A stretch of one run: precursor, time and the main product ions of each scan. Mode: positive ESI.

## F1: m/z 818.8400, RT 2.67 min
90.977=999
158.964=594
226.951=555
272.944=333
204.957=147
273.944=72
274.942=70
206.955=49
205.959=36

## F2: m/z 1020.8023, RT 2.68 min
226.951=999
158.964=503
90.977=450
272.944=444
274.941=86
273.946=71
204.957=68
227.955=36
340.932=33
242.923=27

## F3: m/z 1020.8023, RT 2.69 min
226.951=999
90.977=531
158.964=527
272.944=494
204.956=85
273.946=76
340.931=57
274.942=56
362.925=28
227.954=28

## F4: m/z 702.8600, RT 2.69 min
158.964=999
226.951=838
90.977=774
227.955=28

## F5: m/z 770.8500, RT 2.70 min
226.951=999
158.964=893
90.977=667
227.955=37
159.967=20

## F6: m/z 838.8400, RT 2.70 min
226.951=999
158.964=516
90.977=353
227.955=38

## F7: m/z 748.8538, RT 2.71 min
90.977=999
158.964=587
226.951=360
272.944=263
204.957=163
216.923=91
273.945=54
274.943=42
80.948=31
120.004=30

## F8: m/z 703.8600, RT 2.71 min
158.964=999
226.951=839
90.977=817
227.954=39
159.967=22

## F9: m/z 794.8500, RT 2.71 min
226.951=999
158.964=470
216.922=417
272.944=327
242.926=141
352.898=135
204.957=109
362.926=101
232.897=88
218.920=85
174.938=46
273.945=41
420.884=39
410.858=31

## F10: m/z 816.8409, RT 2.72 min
216.923=999
226.951=637
158.964=604
90.977=553
80.948=363
96.922=111
272.944=73
120.004=60
206.894=59
106.951=53
218.920=33
204.956=25
232.898=23
98.919=23

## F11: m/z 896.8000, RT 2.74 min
226.951=999
216.923=892
90.977=625
158.964=424
96.922=413
80.949=382
232.896=349
120.004=329
218.920=293
98.919=256
169.986=252
234.894=252
92.113=229
112.896=203

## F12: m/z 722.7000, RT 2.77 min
169.986=999
96.922=820
80.948=760
112.896=641
216.922=428
98.919=420
185.959=370
82.945=278
114.893=270
203.040=253
120.003=208
208.891=115
285.902=107
206.894=104

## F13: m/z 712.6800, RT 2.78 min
169.986=999
96.922=746
80.948=633
112.896=591
185.960=558
98.920=355
203.040=320
216.923=304
206.894=276
154.084=271
82.946=184
196.865=178
120.003=112
285.902=103

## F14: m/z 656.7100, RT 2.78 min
169.986=999
112.896=523
96.922=467
203.041=428
80.949=302
154.084=274
185.960=271
190.051=247
98.919=210
114.893=173
120.003=152
285.902=138
92.112=96
206.894=85

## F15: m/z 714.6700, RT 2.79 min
190.051=999
185.960=614
206.025=419
169.986=383
203.041=290
112.896=279
96.922=168
114.893=88
154.084=77
184.002=72
130.977=71
170.059=62
140.067=57
285.905=55

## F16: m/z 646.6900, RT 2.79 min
190.051=999
206.025=592
203.040=487
169.986=408
184.001=403
199.976=387
198.017=318
80.949=280
154.084=261
112.896=212
140.068=183
185.960=97
96.922=94
180.003=85

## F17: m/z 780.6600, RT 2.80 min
190.051=999
80.948=695
206.025=625
256.821=415
254.823=356
196.865=342
198.862=294
154.084=278
258.817=241
82.945=220
169.986=84
96.923=82
138.907=75
200.858=70

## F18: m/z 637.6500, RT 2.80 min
169.986=999
190.051=577
154.084=290
112.896=204
206.025=203
198.017=134
185.960=84
140.068=75
170.970=73
170.057=72
285.901=57
199.976=46
96.922=45
184.002=38

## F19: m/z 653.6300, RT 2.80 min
190.051=999
185.960=237
154.084=175
184.001=167
206.024=162
169.986=150
130.977=66
191.054=27
170.058=24
112.896=24
192.046=24
162.026=23
213.990=23
199.977=22

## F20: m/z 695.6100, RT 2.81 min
190.051=999
169.986=382
206.025=374
154.084=353
198.017=119
140.068=63
184.002=59
199.975=46
170.058=44
285.902=36
162.025=36
95.011=36
185.960=34
120.836=33

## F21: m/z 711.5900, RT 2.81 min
190.051=999
154.084=323
206.025=298
140.068=115
185.959=108
184.002=60
169.986=55
191.053=45
198.017=42
213.990=41
130.977=39
208.021=39
192.047=33
332.885=30

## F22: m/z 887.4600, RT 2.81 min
190.051=999
154.084=528
206.024=459
140.068=210
92.113=128
327.407=72
876.752=66
215.253=61
311.167=60
464.928=58
71.037=49

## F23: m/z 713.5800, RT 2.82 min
190.051=999
154.084=274
206.025=250
92.106=109
140.068=102
169.986=38
184.002=38
198.017=33
166.084=32
192.046=27
377.354=26
162.025=26
511.843=25
537.060=24

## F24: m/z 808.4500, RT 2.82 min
190.051=999
206.025=378
154.084=350
92.112=139
140.068=91
790.759=56
192.047=51
513.208=51
257.085=47
77.960=47
76.877=46
70.021=39

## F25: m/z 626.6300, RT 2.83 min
190.051=999
154.084=193
140.068=147
206.025=119
198.018=54
166.084=51
132.102=48
191.054=38
130.978=32
212.008=29
276.925=25
191.081=23
86.968=23
474.045=23

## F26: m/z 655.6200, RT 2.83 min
190.051=999
154.084=185
140.068=121
206.025=91
92.106=61
211.106=42
132.102=37
198.017=34
195.075=30
130.977=27
212.006=26
496.731=25
288.109=24
191.054=23

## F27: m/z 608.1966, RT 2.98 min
218.057=999
196.075=601
201.030=174
70.066=112
127.087=57
219.060=55
173.000=46
84.081=45
129.102=43
93.043=25
110.072=25
155.081=24
220.053=24
187.107=24

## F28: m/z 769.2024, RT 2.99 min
196.075=999
218.057=250
136.062=149
70.066=96
197.078=81
97.029=48
198.071=44
152.057=41
126.022=36
112.051=36
129.102=32
733.077=26
84.082=23
345.222=23

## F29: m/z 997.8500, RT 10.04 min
328.184=999
185.098=642
184.090=459
269.111=349
186.106=220
329.188=216
228.117=118
236.130=111
340.161=107
214.004=55
330.185=52
270.114=45
994.664=44
212.007=41

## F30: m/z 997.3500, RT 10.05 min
328.184=999
185.098=730
184.090=522
269.110=469
186.106=330
329.187=289
228.116=181
212.007=76
235.122=70
270.114=65
224.107=60
214.005=58
190.097=52
175.057=46

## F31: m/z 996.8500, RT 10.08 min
328.184=999
185.098=689
184.091=477
269.111=365
186.106=353
329.188=105
214.005=83
763.516=78
236.130=73
224.106=69
235.123=67
260.108=63
377.242=54
212.008=54

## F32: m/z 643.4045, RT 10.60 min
89.060=999
133.086=535
102.068=112
177.112=93
124.081=71
90.063=38
134.090=35
131.071=34
117.091=33
113.060=26
146.094=21
155.099=21

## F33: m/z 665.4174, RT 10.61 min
133.086=999
102.068=278
177.112=157
117.091=77
92.106=50
131.071=46
113.060=32
134.089=32
520.307=28
124.081=26
120.081=25
283.175=25
111.073=22

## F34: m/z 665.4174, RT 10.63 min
133.086=999
102.068=291
177.112=151
124.081=92
117.091=79
131.070=74
134.090=55
113.060=32

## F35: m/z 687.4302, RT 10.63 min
133.086=999
102.068=250
177.112=216
124.081=101
117.091=46
134.089=43
113.060=30
146.094=28
650.244=28
131.070=27
130.086=26
409.073=25
329.110=24
499.718=24

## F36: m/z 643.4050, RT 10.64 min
133.086=999
102.068=210
177.112=166
124.081=99
90.063=78
131.070=75
134.089=67
117.091=54
113.060=38
146.094=34
175.096=27
197.128=27
159.102=23

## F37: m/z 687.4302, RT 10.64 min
133.086=999
102.068=253
177.113=185
124.081=136
134.089=80
131.070=74
117.091=42
146.094=40
111.073=30
155.081=30
130.086=28
113.059=26
239.150=23
344.163=23

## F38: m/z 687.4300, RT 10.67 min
133.086=999
102.068=198
177.112=188
124.081=125
117.091=70
131.070=69
134.089=62
113.060=50
146.094=45
155.099=41
130.086=35
111.073=33
115.075=29

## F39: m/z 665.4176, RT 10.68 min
133.086=999
102.068=301
177.112=151
124.081=127
131.070=74
117.091=69
134.089=65
146.094=42
155.099=41
113.060=40
115.075=30
175.096=27

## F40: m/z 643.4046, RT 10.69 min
89.060=999
133.086=626
102.068=166
177.112=93
124.081=67
90.064=45
134.089=40
131.070=36
117.091=32

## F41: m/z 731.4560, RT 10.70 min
133.086=999
102.068=214
177.112=201
124.081=131
131.070=75
117.091=37
146.094=36
134.090=26
637.823=21

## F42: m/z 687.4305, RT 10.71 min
133.086=999
102.068=234
177.112=153
124.081=142
134.089=74
131.070=72
117.091=61
113.060=52
175.096=42
155.099=35
146.094=32
111.073=30
130.086=27
155.081=26

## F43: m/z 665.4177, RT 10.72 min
133.086=999
102.068=283
177.112=163
124.081=159
131.071=83
117.091=64
134.089=59
113.060=45
92.113=24
115.076=21

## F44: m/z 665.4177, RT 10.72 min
133.086=999
102.068=253
177.112=166
124.081=129
131.071=68
134.089=65
117.091=64
92.113=48
113.060=43

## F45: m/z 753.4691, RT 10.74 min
133.086=999
177.112=182
131.070=105
124.081=97
117.091=60
134.089=56
146.093=49
113.060=31
239.149=20

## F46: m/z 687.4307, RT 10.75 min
133.086=999
102.068=277
177.112=195
124.081=112
117.091=93
134.089=85
131.070=65
146.094=53
155.081=53
113.060=32
130.086=26
155.099=26
175.096=24
111.073=21

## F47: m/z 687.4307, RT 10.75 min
133.086=999
102.068=262
177.112=166
124.081=126
117.091=80
131.070=65
134.089=53
113.060=46
130.087=45
146.094=42
111.073=23
155.082=22
239.148=21

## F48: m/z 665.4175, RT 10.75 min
133.086=999
102.068=262
177.113=184
92.105=70
131.070=61
124.081=51
117.091=41
120.081=37
146.094=37
212.103=36
211.144=29
210.186=26
158.136=25

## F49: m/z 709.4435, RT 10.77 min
133.086=999
102.068=250
124.081=160
177.112=153
117.091=94
131.070=64
134.089=59
113.060=57
284.160=23
142.090=21
175.097=20

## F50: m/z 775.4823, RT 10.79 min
133.086=999
177.112=206
124.081=132
131.070=98
117.091=79
134.089=75
113.060=47
146.093=39
283.175=24
155.099=22

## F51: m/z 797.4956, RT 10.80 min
133.086=999
177.113=197
124.081=130
113.060=56
131.070=53
117.091=49
134.089=46
146.094=41
175.097=25
423.188=22
261.011=21

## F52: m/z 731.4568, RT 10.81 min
133.086=999
102.068=268
177.112=189
124.081=144
117.091=84
131.070=73
134.089=61
146.094=26
113.060=23

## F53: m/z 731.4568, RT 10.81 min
133.086=999
102.068=211
177.112=188
124.081=105
117.091=99
113.060=81
131.070=61
134.089=56
146.094=54

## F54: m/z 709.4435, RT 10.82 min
133.086=999
102.068=281
177.112=116
124.081=99
117.091=54
131.070=40
274.117=32
134.090=28
384.010=25
239.149=24
154.016=22
176.862=22
203.098=22
504.305=21

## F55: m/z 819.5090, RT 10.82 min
434.240=999
817.431=611
530.273=470
503.262=398
435.243=356
337.186=325
133.086=236
772.411=230
531.274=215
394.208=209
127.098=198
458.240=172
479.261=169
504.265=151

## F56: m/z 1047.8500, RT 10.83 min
186.106=999
302.099=813
230.096=595
243.025=363
185.098=204
346.091=123
303.102=123
209.096=99
187.109=92
259.079=83
304.096=77
981.286=76
168.989=73
231.098=67

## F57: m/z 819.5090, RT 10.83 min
434.240=999
435.243=499
530.273=439
817.432=428
503.261=403
133.086=402
531.275=291
337.187=275
504.264=238
772.411=207
127.098=185
773.416=178
458.240=169
394.208=148

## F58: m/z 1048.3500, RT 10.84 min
186.106=999
302.099=650
230.096=577
243.025=359
185.098=133
303.100=109
209.096=102
187.109=83
259.079=81
981.287=81
231.098=78
340.161=76
979.290=73
346.090=72

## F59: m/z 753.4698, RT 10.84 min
133.086=999
177.112=156
124.081=130
131.070=82
117.091=59
113.060=56
134.089=33
146.094=32
115.076=28
221.138=26
371.217=26
120.081=25

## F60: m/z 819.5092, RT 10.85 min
133.086=999
435.243=531
434.240=416
531.275=308
504.264=223
773.412=219
177.112=191
530.272=139
532.275=138
337.187=129
801.411=116
127.098=116
436.246=109
124.081=108

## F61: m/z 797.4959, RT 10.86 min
133.086=999
177.112=217
124.081=117
131.070=79
113.060=77
117.091=75
146.094=62
134.089=41
175.096=26
283.174=23
653.344=21

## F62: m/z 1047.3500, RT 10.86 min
186.106=999
230.096=658
302.099=607
243.026=271
185.098=130
209.096=119
187.109=115
259.078=100
346.089=97
231.099=84
303.101=72
168.989=70
979.287=65
181.101=39

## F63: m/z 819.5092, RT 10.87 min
133.086=999
435.242=373
434.240=304
531.275=231
177.112=215
504.262=139
773.408=131
124.081=131
530.271=125
337.187=121
436.245=120
532.272=100
127.098=98
338.190=94

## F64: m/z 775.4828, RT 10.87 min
133.086=999
177.112=161
124.081=129
131.070=65
117.091=43
113.060=42
134.089=37
120.081=33
221.140=30
115.075=29
223.934=24
175.096=21
141.001=20
146.094=20

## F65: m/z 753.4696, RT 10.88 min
133.086=999
177.112=212
124.081=201
120.081=140
134.090=71
146.094=57
267.929=36
386.410=36

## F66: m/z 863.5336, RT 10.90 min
133.086=999
224.103=535
831.447=393
127.098=319
434.242=296
845.467=280
256.176=262
293.124=256
177.113=237
717.373=235
353.193=210
325.198=199
846.466=194
243.170=193

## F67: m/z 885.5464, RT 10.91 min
133.086=999
806.327=496
214.005=475
804.332=296
807.336=272
805.327=185
177.112=167
212.007=151
224.108=69
131.070=64
124.080=62
242.118=60
225.090=58
207.113=50

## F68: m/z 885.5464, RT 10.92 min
133.086=999
806.325=468
804.331=289
214.005=259
807.326=214
177.112=198
805.334=78
124.081=71
788.312=59
225.091=58
207.112=54
197.096=41
134.089=41
224.107=40

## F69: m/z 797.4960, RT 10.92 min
133.086=999
177.112=151
124.081=116
117.091=93
517.804=86
749.320=75
364.873=70
409.971=66
449.711=65
412.396=60
175.094=51
157.088=46
120.081=38

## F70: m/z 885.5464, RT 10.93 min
133.086=999
177.112=257
806.334=231
124.081=74
214.005=65
804.348=64
134.089=61
131.070=53
340.162=47
260.031=39
181.100=35

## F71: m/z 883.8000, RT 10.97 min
214.005=999
133.086=887
212.007=714
225.091=422
209.096=325
207.113=167
197.096=157
196.113=146
224.107=130
181.101=128
842.682=88
551.211=87
165.069=83
200.106=81

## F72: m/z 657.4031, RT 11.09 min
133.086=999
102.068=286
177.112=261
124.081=221
117.092=113
186.106=105
369.188=100
651.679=62
127.033=57

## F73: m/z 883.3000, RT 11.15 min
209.096=999
181.101=626
224.107=615
214.005=539
212.007=370
197.096=296
166.078=285
340.161=261
169.101=233
242.118=215
165.070=136
225.091=132
184.112=130
179.085=120

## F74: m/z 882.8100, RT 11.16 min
224.107=999
209.097=639
212.007=583
214.005=554
197.096=541
169.101=424
242.118=407
181.101=398
225.091=397
166.078=241
179.085=235
340.162=231
214.122=210
225.112=191

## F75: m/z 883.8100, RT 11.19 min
224.107=999
214.004=445
169.101=439
197.096=433
242.117=419
212.007=367
214.122=349
225.090=302
209.098=232
196.112=205
181.101=171
179.085=167
340.162=151
207.113=137

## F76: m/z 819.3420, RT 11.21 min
209.096=999
181.101=597
166.077=379
165.069=181
194.073=181
120.081=152
226.123=146
210.099=136
191.086=99
182.104=87
219.091=50
814.351=30
340.160=29
167.083=26

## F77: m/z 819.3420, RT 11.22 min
209.096=999
181.101=722
166.078=544
165.070=257
120.081=232
194.073=211
210.099=175
226.123=140
191.086=128
219.091=91
167.081=84
182.105=71
340.161=48
753.623=46

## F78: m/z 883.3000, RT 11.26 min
224.107=999
209.096=883
181.101=571
214.004=525
212.007=518
242.117=455
197.096=412
225.091=409
169.101=363
166.077=351
214.124=240
165.070=224
226.122=217
340.162=213

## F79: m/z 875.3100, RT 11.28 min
209.096=999
181.101=752
166.078=475
226.122=368
165.070=290
194.073=217
210.099=156
191.085=131
182.104=118
184.112=107
214.005=106
340.161=100
167.083=79
212.007=77

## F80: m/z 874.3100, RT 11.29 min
209.096=999
181.101=607
166.078=420
226.123=366
165.070=235
194.072=178
210.100=160
191.085=118
212.006=112
184.112=97
182.105=89
214.005=85
131.049=73
340.161=67

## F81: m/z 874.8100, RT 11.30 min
209.096=999
181.101=741
166.078=518
226.122=349
165.070=313
194.073=231
210.099=147
184.112=125
191.086=125
214.005=119
182.105=102
212.007=97
219.092=96
167.084=88

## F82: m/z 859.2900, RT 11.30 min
209.096=999
181.101=694
166.078=492
165.070=286
194.072=253
212.107=220
120.081=158
167.084=146
210.099=138
226.122=132
184.112=109
219.091=102
191.085=102
182.105=62

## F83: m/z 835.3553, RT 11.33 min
209.096=999
181.101=599
166.078=425
165.070=226
210.099=214
194.073=160
226.123=152
120.081=144
191.085=139
167.082=58
219.092=49
340.162=48
134.096=39
184.113=39

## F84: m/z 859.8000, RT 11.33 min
209.096=999
212.107=837
181.101=758
166.077=526
167.086=505
120.081=369
165.070=329
184.112=247
195.079=184
226.122=170
214.005=167
194.072=161
213.110=149
210.099=148

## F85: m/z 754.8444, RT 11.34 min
209.096=999
181.101=634
166.078=409
210.099=178
194.073=162
226.122=152
120.081=150
165.070=147
134.096=98
191.086=89
182.104=86
219.092=77
167.082=45
184.111=41

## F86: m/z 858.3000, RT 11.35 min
209.096=999
181.101=679
166.078=440
212.107=272
165.070=237
194.073=192
167.086=183
226.123=180
120.081=178
191.085=131
210.099=126
184.112=117
212.006=90
195.079=87

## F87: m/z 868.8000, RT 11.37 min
209.096=999
181.101=654
166.078=451
212.107=360
165.070=275
167.085=231
120.081=192
210.099=188
226.122=187
194.073=183
184.112=142
182.105=114
195.080=114
191.085=107

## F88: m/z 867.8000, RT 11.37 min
209.096=999
181.101=664
166.078=459
165.070=268
212.107=253
194.073=190
226.122=179
167.085=176
210.099=173
120.081=170
184.112=118
182.105=113
191.085=112
219.092=87

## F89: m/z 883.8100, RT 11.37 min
209.096=999
181.101=629
166.078=415
165.070=235
194.073=170
226.122=156
210.099=155
191.085=104
182.105=97
214.005=96
212.007=91
184.112=63
219.092=61
167.081=59

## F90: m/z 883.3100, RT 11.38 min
209.096=999
181.101=632
166.078=403
165.070=239
194.073=180
226.122=168
210.099=161
182.105=104
191.085=104
214.004=80
212.007=79
219.092=67
184.112=58
167.082=56

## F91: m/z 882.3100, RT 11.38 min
209.096=999
181.101=637
166.078=408
165.070=229
194.073=189
226.122=169
210.099=144
191.085=117
182.105=87
212.007=76
219.092=76
214.005=72
184.112=63
167.082=63

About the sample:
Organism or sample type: Theonella swinhoei
Acquired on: Q Exactive
Preparation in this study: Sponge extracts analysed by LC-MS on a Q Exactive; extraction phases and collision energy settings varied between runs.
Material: sponge tissue
Dataset: Theonella swinhoei (white chemotype)
